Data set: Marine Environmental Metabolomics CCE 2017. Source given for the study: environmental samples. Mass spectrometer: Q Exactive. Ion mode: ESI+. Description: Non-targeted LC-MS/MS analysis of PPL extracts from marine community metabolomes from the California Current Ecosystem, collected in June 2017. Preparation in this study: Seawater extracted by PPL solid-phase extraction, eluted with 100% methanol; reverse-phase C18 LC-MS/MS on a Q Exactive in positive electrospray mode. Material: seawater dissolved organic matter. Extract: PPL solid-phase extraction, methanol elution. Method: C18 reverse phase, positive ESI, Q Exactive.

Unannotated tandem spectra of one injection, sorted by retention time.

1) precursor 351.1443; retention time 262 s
# m/e;rel_int
157.1016;23
171.1170;27
173.0962;20
185.0964;19
199.1119;32
203.1063;26
213.0918;19
213.1276;22
215.1074;21
217.1223;26
227.1072;29
241.1225;39
243.1382;23
245.1168;31
259.1333;40
269.1175;35
273.1125;22
287.1281;62
305.1393;55
315.1233;47
333.1350;84
351.1466;100

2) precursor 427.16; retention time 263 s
# m/e;rel_int
157.1014;33
161.0963;39
189.0909;36
199.1117;34
201.0906;38
215.1071;31
257.1183;36
271.1335;35
285.1119;34
299.1276;52
301.1438;37
303.1231;35
317.1386;69
327.1226;69
331.1177;32
345.1342;100
349.1309;32
363.1451;91
373.1288;66
381.1579;36
391.1396;89
409.1500;73

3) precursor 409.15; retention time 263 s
# m/e;rel_int
211.1122;21
229.1227;23
253.1225;21
255.1384;19
257.1177;25
271.1330;23
281.1173;24
283.1334;20
285.1127;24
299.1284;33
303.1225;22
317.1391;27
327.1233;49
327.1598;23
345.1349;64
345.1717;20
355.1180;22
363.1457;40
373.1259;48
373.1667;21
391.1388;75
409.1498;100

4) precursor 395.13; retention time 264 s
# m/e;rel_int
213.1270;29
215.1069;28
227.1070;28
229.1223;32
239.1077;31
241.1228;30
253.1222;28
257.1179;38
285.1123;42
285.1485;37
303.1229;39
313.1067;42
313.1434;57
331.1178;64
331.1549;61
341.1399;31
349.1276;45
359.1129;40
359.1503;53
377.1242;53
377.1629;70
395.1322;100

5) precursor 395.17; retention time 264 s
# m/e;rel_int
215.1073;32
229.1222;31
241.1227;39
243.1020;32
257.1178;43
267.1388;32
271.1320;33
285.1125;50
285.1485;40
303.1231;49
313.1071;50
313.1432;65
331.1176;68
331.1548;59
341.1394;32
349.1291;64
349.1671;30
359.1131;41
359.1506;74
377.1241;78
377.1639;76
395.1736;100

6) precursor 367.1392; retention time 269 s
# m/e;rel_int
157.1016;29
171.1169;35
173.0962;31
187.1119;38
201.0909;28
211.1125;28
215.1071;45
229.1225;52
243.1015;33
257.1172;58
261.1122;31
275.1276;45
285.1121;63
285.1482;40
303.1227;89
303.1589;43
321.1342;66
331.1178;64
331.1544;40
349.1292;86
349.1674;44
367.1387;100

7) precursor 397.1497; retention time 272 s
# m/e;rel_int
173.0969;35
189.0913;32
227.1077;37
229.1221;34
241.1230;37
245.1168;43
269.1174;50
271.1327;45
273.1123;46
287.1274;69
291.1230;34
297.1117;33
305.1377;43
315.1224;79
315.1587;38
333.1334;100
343.1185;45
351.1452;55
361.1291;75
361.1667;39
379.1376;84
397.1456;84

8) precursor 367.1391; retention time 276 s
# m/e;rel_int
173.0963;30
187.1121;27
203.1071;26
213.1279;26
215.1074;36
229.1225;43
243.1022;32
243.1381;28
257.1173;54
257.1537;29
261.1123;31
275.1280;50
285.1121;51
285.1483;38
303.1227;94
303.1586;43
321.1337;51
331.1175;56
331.1548;45
349.1292;88
349.1678;47
367.1380;100

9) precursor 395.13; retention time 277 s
# m/e;rel_int
215.1075;31
227.1079;35
241.1228;33
243.1010;32
257.1177;32
271.1330;37
285.1127;36
285.1488;45
289.1414;28
303.1228;34
313.1067;37
313.1433;66
317.1393;30
331.1179;56
331.1547;66
341.1394;34
349.1263;47
359.1128;36
359.1505;64
377.1239;53
377.1624;65
395.1322;100

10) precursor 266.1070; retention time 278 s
# m/e;rel_int
134.0463;3
165.0234;2
182.0498;100
194.0495;3
205.0546;2
231.0701;8
248.0965;17
248.1287;1
266.1072;57

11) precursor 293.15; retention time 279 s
# m/e;rel_int
98.0602;16
112.0759;27
159.1172;19
164.0710;21
173.0964;16
178.0867;46
181.0977;15
187.1124;22
190.0867;21
196.0973;48
202.1228;36
215.1061;11
229.1224;19
230.1178;14
232.1338;14
233.1163;11
247.1350;16
248.1283;53
257.1184;12
275.1302;21
276.1236;18
293.1478;100

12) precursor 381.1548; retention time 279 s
# m/e;rel_int
157.1015;27
173.0963;33
187.1123;27
201.0912;27
215.1071;36
229.1226;38
243.1384;38
253.1229;28
257.1177;39
271.1331;54
273.1485;30
275.1281;33
289.1434;38
299.1279;70
303.1229;28
317.1389;90
327.1230;35
335.1499;49
345.1344;65
363.1068;26
363.1456;80
381.1553;100

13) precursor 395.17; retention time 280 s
# m/e;rel_int
199.1118;31
215.1075;30
243.1385;32
253.1232;33
257.1171;35
271.1326;37
285.1122;41
285.1484;54
289.1436;32
303.1232;37
313.1067;38
313.1432;70
331.1178;63
331.1546;79
341.1394;39
349.1290;51
349.1669;38
359.1128;43
359.1500;77
377.1231;58
377.1619;75
395.1722;100

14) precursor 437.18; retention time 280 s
# m/e;rel_int
225.1269;38
253.1220;40
281.1211;40
281.1494;41
283.1322;40
299.1278;46
309.1482;64
313.1436;46
327.1224;44
327.1592;58
337.1438;47
345.1347;43
355.1170;56
355.1549;82
373.1243;80
373.1694;81
383.1497;44
391.1337;57
391.1867;46
401.1628;100
419.1322;84
419.1806;100

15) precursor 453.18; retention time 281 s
# m/e;rel_int
95.0494;38
109.0647;39
123.0805;41
173.0964;35
175.0758;38
203.1072;36
227.1074;38
229.1225;39
283.1333;38
311.1285;39
325.1439;81
329.1393;45
343.1180;37
343.1548;57
353.1385;55
371.1499;86
389.1622;87
399.1437;58
417.1551;98
435.1714;75
447.3474;51
453.1801;100

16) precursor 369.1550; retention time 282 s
# m/e;rel_int
145.1014;29
161.0961;33
187.1126;29
199.1118;34
203.1075;31
213.1281;30
217.1227;34
231.1022;29
231.1378;36
241.1227;56
243.1382;31
245.1171;52
259.1331;66
277.1436;36
287.1279;98
291.1226;30
305.1018;30
305.1381;100
315.1226;49
323.1498;50
333.1337;79
351.1449;78

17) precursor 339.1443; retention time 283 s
# m/e;rel_int
133.1011;27
145.1017;29
157.1017;27
159.1171;33
173.0962;31
187.1124;43
201.1279;27
203.1068;33
215.1076;37
229.1227;68
231.1380;29
233.1169;37
247.1331;40
257.1175;63
261.1116;27
275.1282;93
293.1386;63
303.1226;63
303.1581;32
321.1339;100
321.1710;34
339.1439;80

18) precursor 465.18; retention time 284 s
# m/e;rel_int
83.0493;16
109.0651;19
133.1015;16
135.0807;15
157.1015;16
161.0964;15
203.1069;15
267.1379;22
295.1320;16
309.1487;18
337.1439;24
341.1388;18
355.1551;25
365.1393;20
383.1487;36
401.1602;40
419.1774;30
429.1486;27
429.2009;16
447.1647;47
447.3422;21
465.1800;100

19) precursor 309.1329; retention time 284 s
# m/e;rel_int
119.0857;19
133.1013;18
145.1015;25
157.1017;18
159.1172;24
171.1171;18
173.0962;17
173.1331;17
175.1120;25
189.0912;19
189.1277;19
199.1122;27
201.1274;18
203.1069;32
217.1227;41
227.1073;23
245.1176;53
251.1273;19
263.1283;42
273.1125;32
291.1240;46
309.1341;100

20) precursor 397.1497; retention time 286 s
# m/e;rel_int
161.0964;32
189.0913;33
227.1073;40
229.1223;38
241.1228;46
245.1176;43
259.1330;34
269.1173;54
271.1328;35
273.1123;52
287.1277;71
305.1377;40
315.1225;81
315.1588;55
333.1335;92
333.1697;43
343.1182;45
351.1442;56
361.1288;90
361.1660;41
379.1361;100
379.1855;38

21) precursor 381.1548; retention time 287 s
# m/e;rel_int
171.1173;45
189.0909;43
229.1232;41
231.1025;40
241.1230;45
245.1172;52
255.1386;44
259.1333;44
273.1126;53
273.1485;62
283.1328;42
291.1229;41
301.1074;43
301.1432;100
319.1174;83
319.1544;98
329.1385;58
337.1278;55
347.1132;51
347.1497;80
365.1228;73
365.1612;91

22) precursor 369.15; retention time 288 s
# m/e;rel_int
145.1015;34
157.1016;35
171.1174;39
187.1127;36
203.1070;44
213.1279;35
217.1232;50
231.1374;37
241.1227;45
243.1384;35
245.1174;56
259.1329;76
269.1174;37
277.1434;37
287.1277;99
291.1228;41
305.1380;99
315.1223;61
323.1490;40
333.1334;97
351.1448;100
369.1536;38

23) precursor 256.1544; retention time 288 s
# m/e;rel_int
79.0544;4
93.0700;6
107.0857;11
119.0857;4
121.1013;12
124.0759;4
135.1168;8
136.0759;8
138.0915;5
150.0917;5
152.1070;9
162.1280;6
164.1070;16
178.0863;7
178.1230;23
196.0964;14
206.1180;28
224.1284;33
238.1225;14
238.1445;12
238.1802;10
256.1547;100

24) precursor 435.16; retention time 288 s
# m/e;rel_int
109.0652;36
171.1179;29
227.1089;28
237.1275;36
267.1393;31
279.1392;31
283.1354;34
297.1501;41
307.1344;32
311.1292;37
325.1452;67
329.1405;35
343.1575;35
353.1382;58
353.1779;42
371.1481;85
381.1366;32
389.1602;67
399.1419;66
399.1854;30
417.1544;100
417.2123;34

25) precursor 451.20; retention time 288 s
# m/e;rel_int
241.1228;36
267.1372;41
283.1324;38
295.1325;45
297.1488;36
313.1432;42
323.1280;55
327.1230;38
341.1395;61
345.1335;38
351.1597;38
359.1495;43
369.1343;53
369.1698;56
387.1405;100
397.1697;43
405.1564;48
415.1381;58
415.1858;64
433.1442;98
433.1929;42
447.3482;62

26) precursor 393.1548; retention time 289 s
# m/e;rel_int
157.1017;13
213.1269;12
239.1435;11
241.1227;20
255.1376;17
267.1381;13
269.1174;16
283.1328;26
285.1489;14
287.1278;15
301.1429;22
311.1276;27
311.1638;12
313.1431;11
315.1227;13
329.1388;45
339.1230;13
347.1501;30
357.1345;27
357.1714;13
375.1436;54
393.1543;100

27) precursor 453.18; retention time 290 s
# m/e;rel_int
109.0647;37
123.0806;32
147.0807;32
173.0965;31
241.1222;38
255.1375;34
283.1318;32
297.1483;38
301.1429;31
311.1272;36
325.1439;51
329.1375;37
343.1546;53
353.1391;42
371.1503;92
389.1602;80
399.1394;42
407.1727;35
417.1534;63
435.1654;72
447.3470;52
453.1782;100

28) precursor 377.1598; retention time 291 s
# m/e;rel_int
157.1016;15
211.1123;15
225.1274;14
239.1441;15
243.1378;12
253.1229;13
257.1038;14
267.1384;19
269.1544;13
271.1326;14
285.1127;16
285.1487;24
295.1329;17
313.1076;12
313.1435;42
317.1406;12
331.1177;16
331.1552;35
341.1395;25
359.1117;15
359.1506;54
377.1606;100

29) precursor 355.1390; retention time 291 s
# m/e;rel_int
133.1012;34
157.1016;32
159.1169;38
171.1169;32
175.1114;31
187.1122;39
203.1068;46
217.1225;50
227.1076;37
231.1017;50
231.1377;38
245.1170;59
273.1123;75
273.1486;44
291.1226;100
291.1587;40
301.1424;30
309.1299;44
319.1176;74
319.1547;47
337.1287;78
337.1642;38

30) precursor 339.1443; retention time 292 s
# m/e;rel_int
111.0806;100
119.0857;24
139.0503;44
159.1169;24
171.1168;24
177.0912;24
187.1120;28
191.1070;24
205.1225;24
215.1071;37
229.1225;50
231.1381;25
233.1170;29
247.1328;39
257.1176;39
261.1117;27
275.1279;76
293.1388;46
303.1226;52
303.1591;30
321.1339;74
339.1435;76
